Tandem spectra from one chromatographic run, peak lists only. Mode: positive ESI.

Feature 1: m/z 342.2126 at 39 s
89.0598	162
117.0911	50
135.1016	999
342.2128	170

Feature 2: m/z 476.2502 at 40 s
103.0542	111
131.0492	999
163.0755	625

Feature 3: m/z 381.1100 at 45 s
147.0330	135
165.0438	85
173.0484	54
189.0441	46
191.0593	574
209.0704	94
233.0693	120
247.0864	50
275.0798	46
335.1016	999

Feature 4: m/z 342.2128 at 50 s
89.0599	152
117.0909	65
135.1017	999
342.2131	158

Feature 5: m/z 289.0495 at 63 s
84.9600	41
174.0223	57
192.0335	126
207.0211	30
215.0497	100
217.0656	87
220.0285	33
233.0606	42
243.0438	58
261.0548	999
279.0652	307

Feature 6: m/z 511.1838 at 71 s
142.0177	253
160.0280	145
164.0385	76
218.0492	72
231.0805	156
249.0917	61
275.0703	746
293.0806	999
293.1137	32
316.0978	59
493.1756	59
511.1864	302

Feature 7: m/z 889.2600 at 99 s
107.0493	278
116.0423	50
193.0026	75
218.1280	51
219.0185	287
237.0288	98
244.2559	50
277.0229	463
295.0326	340
325.0613	57
333.3426	54
383.0652	999
441.1071	181
536.7285	49

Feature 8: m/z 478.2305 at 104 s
115.0394	76
137.0597	552
153.8512	57
167.0705	999
478.2263	385

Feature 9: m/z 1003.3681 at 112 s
107.0490	500
195.1499	51
203.0524	592
218.9485	54
333.1157	676
475.1220	48
545.6310	54
601.2109	999
946.8608	58

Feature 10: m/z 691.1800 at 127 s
107.0492	511
158.9967	267
173.0122	999
177.0072	183
191.0228	361
201.0070	630
219.0179	388
233.0335	474
257.0332	679
261.0283	234
275.0437	541
317.0542	665
377.0756	564
395.0871	216

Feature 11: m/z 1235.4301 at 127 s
91.9141	42
107.0493	320
196.8385	42
245.0635	620
324.1828	39
361.1108	873
434.2308	45
471.4504	47
629.2054	999
789.6384	45
888.2819	59
935.9188	58
1074.0767	56
1134.3676	54

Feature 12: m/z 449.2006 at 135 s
188.0705	14
287.1070	17
299.0547	303
317.1569	61
325.0706	57
329.0654	219
339.0864	42
353.0663	99
365.0648	34
377.0656	19
383.0767	19
395.0767	57
413.0847	30
449.1989	999

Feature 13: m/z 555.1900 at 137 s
137.0594	37
138.0633	40
175.0641	140
193.0757	50
233.1062	589
251.1177	45
257.1053	31
275.1164	141
295.1274	45
377.1478	690
509.1908	999

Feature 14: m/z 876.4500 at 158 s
110.0715	89
111.0803	93
139.0754	30
156.0772	117
654.3757	87
668.3900	30
714.3959	999
876.4498	223

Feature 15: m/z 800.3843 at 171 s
111.0806	231
224.2682	61
313.6891	58
321.7372	72
351.1417	204
352.3188	60
388.4505	55
481.2974	90
499.3061	317
597.4014	56
683.3435	999
800.3805	357

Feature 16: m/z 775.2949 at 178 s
91.9148	14
139.8166	14
147.0441	59
152.8031	16
175.0368	370
245.0626	143
361.1106	115
395.1483	29
775.2941	999

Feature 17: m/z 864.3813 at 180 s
351.1418	190
683.3406	100
685.3563	999
804.3618	74
864.3809	241

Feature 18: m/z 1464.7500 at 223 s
351.1418	355
352.1456	93
683.3410	896
684.3442	801
743.3622	986
744.3653	999

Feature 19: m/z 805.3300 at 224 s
98.9754	87
213.0436	186
215.0587	194
219.0178	819
237.0281	999
239.0598	83
341.0917	351
415.1791	232
441.1963	192
555.2618	145
699.3063	317
717.3170	720
745.3116	659
759.3284	920

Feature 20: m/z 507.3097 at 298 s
77.8929	25
184.0733	111
371.1622	38
411.2592	33
475.3495	151
507.3091	999

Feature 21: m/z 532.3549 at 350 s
77.9195	38
84.1077	39
120.8639	43
263.0464	228
319.1096	502
369.2485	48
375.1724	999
431.2344	328
487.2979	181
532.3554	66

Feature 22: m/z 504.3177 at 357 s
263.0464	215
305.1291	95
319.1092	383
361.1927	232
375.1723	999
417.2554	94
431.2346	415
473.3207	76
487.2979	231

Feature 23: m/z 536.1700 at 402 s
91.0573	155
149.0450	111
167.0553	296
223.0636	36
225.0432	47
239.0952	64
281.0515	105
283.0307	81
299.0614	999
344.9765	167
359.0293	87
415.0370	131
503.1057	43

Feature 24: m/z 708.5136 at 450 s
327.0778	122
383.1406	205
439.2037	503
495.2661	999
551.3292	592
596.4724	38
607.3925	596
663.4530	307

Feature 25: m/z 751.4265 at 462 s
81.0702	20
124.9374	100
156.9638	351
184.0733	86
196.9952	106
323.1958	315
423.0057	14
451.2229	210
473.2051	335
579.5300	91
751.4283	999

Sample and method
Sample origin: Cucumis melo
MS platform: Q Exactive
Material: root, start section
Time: 5 days
Dataset: bacterized roots
Keywords: Bacterized melon roots
